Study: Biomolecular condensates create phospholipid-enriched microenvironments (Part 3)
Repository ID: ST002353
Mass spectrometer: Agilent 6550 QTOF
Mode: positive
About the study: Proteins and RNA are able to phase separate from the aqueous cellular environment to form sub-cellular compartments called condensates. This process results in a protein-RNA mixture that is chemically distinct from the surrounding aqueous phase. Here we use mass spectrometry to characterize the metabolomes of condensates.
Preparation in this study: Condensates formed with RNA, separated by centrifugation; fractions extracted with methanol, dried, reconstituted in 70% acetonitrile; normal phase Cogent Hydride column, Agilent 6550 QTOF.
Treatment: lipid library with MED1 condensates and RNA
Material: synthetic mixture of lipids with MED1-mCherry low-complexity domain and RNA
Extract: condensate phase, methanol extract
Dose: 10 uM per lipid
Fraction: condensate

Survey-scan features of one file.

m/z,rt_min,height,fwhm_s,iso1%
279.231,26.15,1.3e4,38,-
249.147,26.15,1.2e4,38,-
264.244,26.15,1.2e4,38,-
271.200,26.15,1.1e4,8,-
99.045,26.15,1.1e4,38,-
281.211,26.15,1.1e4,38,-
170.090,26.15,9.2e3,36,-
243.169,26.15,8.6e3,11,-
229.156,26.15,7.4e3,13,-
255.118,26.17,4.7e4,23,-
115.034,26.17,4.6e4,17,-
162.094,26.17,3.3e4,23,-
177.083,26.17,3.1e4,17,-
160.055,26.17,3.0e4,17,-
174.071,26.17,3.0e4,21,-
137.054,26.17,2.8e4,17,-
261.103,26.17,2.7e4,23,-
207.169,26.17,1.7e4,17,-
223.118,26.17,1.6e4,23,-
283.261,26.17,1.4e4,12,-
254.141,26.17,1.3e4,17,-
279.224,26.17,1.2e4,17,-
265.209,26.17,1.2e4,22,-
278.258,26.17,9.8e3,23,-
303.263,26.17,9.8e3,17,-
97.060,26.17,8.1e3,17,-
274.197,26.17,7.9e3,21,-
149.060,26.19,4.3e4,38,-
291.267,26.19,2.5e4,38,-
247.227,26.19,1.5e4,38,-
251.129,26.19,1.2e4,38,-
344.207,26.20,8.9e3,6,-
291.197,26.22,6.2e4,38,-
249.222,26.22,3.8e4,38,-
224.129,26.22,3.4e4,38,-
183.102,26.22,2.2e4,38,-
163.112,26.22,1.3e4,38,-
233.117,26.22,8.8e3,38,-
279.193,26.23,4.4e4,38,-
346.011,26.23,4.4e4,38,-
223.125,26.23,1.6e4,18,-
239.199,26.23,1.4e4,38,-
282.245,26.23,1.3e4,38,-
177.057,26.23,1.0e4,37,-
313.147,26.23,9.8e3,38,-
241.180,26.23,9.3e3,31,-
292.275,26.23,8.4e3,16,-
183.139,26.23,8.4e3,18,-
238.145,26.25,6.3e4,38,-
165.056,26.25,5.0e4,38,-
269.175,26.25,3.8e4,38,-
138.092,26.25,2.7e4,38,-
205.160,26.25,2.3e4,38,-
191.107,26.25,2.2e4,38,-
207.175,26.25,1.8e4,38,-
201.089,26.25,1.5e4,38,-
227.129,26.25,1.3e4,29,-
167.107,26.25,1.3e4,38,-
109.065,26.25,1.2e4,38,-
229.180,26.25,1.0e4,25,-
122.097,26.25,1.0e4,23,-
271.205,26.25,9.6e3,9,-
297.225,26.25,9.1e3,29,-
141.092,26.27,3.5e4,38,-
285.171,26.27,2.8e4,38,-
323.186,26.27,2.6e4,38,-
255.233,26.27,2.4e4,38,-
283.267,26.27,1.3e4,31,-
317.058,26.27,7.8e3,25,-
211.099,26.30,1.7e4,38,-
281.249,26.30,1.1e4,38,-
197.119,26.30,1.0e4,12,-
250.189,26.30,9.6e3,38,-
97.065,26.30,8.7e3,28,-
280.261,26.30,8.0e3,20,-
265.181,26.32,6.7e4,38,-
205.087,26.32,2.4e4,38,-
267.195,26.32,2.0e4,38,-
95.086,26.32,1.9e4,38,-
171.103,26.32,1.7e4,38,-
261.243,26.32,1.7e4,38,-
275.237,26.32,1.5e4,76,-
270.176,26.32,1.4e4,38,-
195.175,26.32,1.3e4,38,-
211.133,26.32,1.3e4,38,-
268.229,26.32,1.2e4,38,-
211.170,26.32,1.2e4,38,-
269.209,26.32,1.1e4,12,-
386.256,26.32,1.1e4,31,-
280.197,26.32,9.5e3,20,-
207.139,26.32,9.3e3,20,-
121.052,26.32,9.3e3,23,-
327.079,26.32,9.2e3,38,-
231.174,26.32,9.0e3,38,-
210.157,26.32,9.0e3,20,-
181.087,26.32,8.9e3,20,-
257.176,26.33,6.1e4,38,-
263.238,26.33,4.7e4,38,-
238.226,26.33,4.4e4,38,-
267.125,26.33,4.3e4,38,-
204.115,26.33,3.5e4,38,-
203.141,26.33,2.6e4,25,-
253.178,26.33,1.4e4,38,-
292.200,26.33,1.4e4,38,-
281.176,26.33,1.3e4,38,-
133.134,26.33,1.2e4,29,-
137.097,26.33,1.0e4,37,-
121.064,26.33,1.0e4,31,-
303.269,26.33,9.6e3,31,-
118.087,26.37,6.8e4,38,12
219.174,26.37,3.3e4,38,-
269.248,26.37,2.2e4,38,-
153.092,26.37,1.9e4,38,-
259.199,26.37,1.8e4,33,-
181.123,26.37,1.5e4,38,-
253.216,26.37,1.3e4,38,-
179.107,26.37,1.3e4,38,-
267.232,26.37,1.1e4,38,-
217.159,26.37,9.2e3,31,-
255.195,26.37,8.5e3,29,-
249.186,26.38,3.9e4,38,-
227.202,26.38,2.8e4,38,-
163.076,26.38,2.4e4,38,-
306.131,26.38,2.1e4,38,-
219.105,26.38,1.8e4,25,-
252.235,26.40,6.8e4,14,-
165.049,26.40,4.7e4,14,-
249.179,26.40,3.7e4,14,-
356.238,26.40,3.1e4,14,-
239.121,26.40,2.4e4,9,-
255.153,26.40,2.2e4,14,-
210.115,26.40,1.7e4,14,-
171.096,26.40,1.7e4,14,-
229.082,26.40,1.3e4,14,-
236.092,26.40,1.3e4,14,-
282.239,26.40,1.3e4,14,-
261.216,26.40,1.3e4,14,-
163.105,26.40,1.2e4,14,-
261.179,26.40,1.1e4,14,-
333.048,26.40,1.1e4,14,-
167.065,26.40,1.0e4,14,-
133.045,26.40,1.0e4,14,-
209.154,26.42,5.1e4,38,-
123.045,26.42,1.7e4,38,-
287.237,26.42,1.6e4,38,-
193.123,26.42,1.6e4,38,-
358.224,26.42,1.5e4,38,-
275.166,26.42,1.2e4,38,-
143.107,26.42,1.0e4,38,-
265.175,26.43,6.0e4,14,-
155.065,26.43,3.3e4,14,-
322.232,26.43,3.1e4,14,-
313.188,26.43,2.8e4,14,-
227.195,26.43,2.5e4,14,-
191.100,26.43,2.2e4,14,-
213.179,26.43,2.0e4,14,-
199.164,26.43,1.8e4,14,-
263.101,26.43,1.6e4,14,-
261.236,26.43,1.6e4,14,-
155.101,26.43,1.5e4,14,-
181.117,26.43,1.5e4,14,-
199.090,26.43,1.1e4,14,-
109.060,26.43,1.1e4,14,-
268.222,26.43,1.0e4,14,-
232.149,26.43,1.0e4,14,-
99.039,26.43,9.9e3,14,-
247.163,26.43,9.8e3,14,-
271.199,26.43,9.6e3,11,-
346.005,26.45,4.5e4,14,-
370.251,26.45,4.2e4,14,-
267.118,26.45,4.1e4,14,-
269.169,26.45,4.0e4,14,-
224.123,26.45,3.5e4,14,-
255.227,26.45,2.3e4,14,-
127.070,26.45,1.8e4,14,-
175.105,26.45,1.7e4,14,-
207.169,26.45,1.7e4,14,-
332.052,26.45,1.5e4,14,-
242.170,26.45,1.2e4,14,-
102.086,26.45,1.1e4,14,-
181.153,26.45,1.1e4,14,-
229.173,26.45,1.0e4,14,-
255.188,26.45,1.0e4,14,-
327.073,26.45,9.4e3,14,-
122.091,26.45,9.3e3,12,-
181.080,26.45,9.3e3,14,-
143.101,26.45,8.6e3,14,-
267.160,26.47,4.3e4,38,-
341.199,26.47,2.4e4,38,-
241.146,26.47,1.1e4,36,-
107.050,26.48,3.2e4,38,-
313.195,26.48,2.7e4,38,-
210.122,26.48,1.7e4,38,-
254.148,26.48,1.3e4,38,-
261.185,26.48,1.1e4,38,-
215.164,26.48,1.1e4,36,-
278.264,26.48,1.0e4,38,-
274.203,26.48,8.9e3,18,-
292.109,26.50,6.0e4,14,-
181.044,26.50,2.4e4,14,-
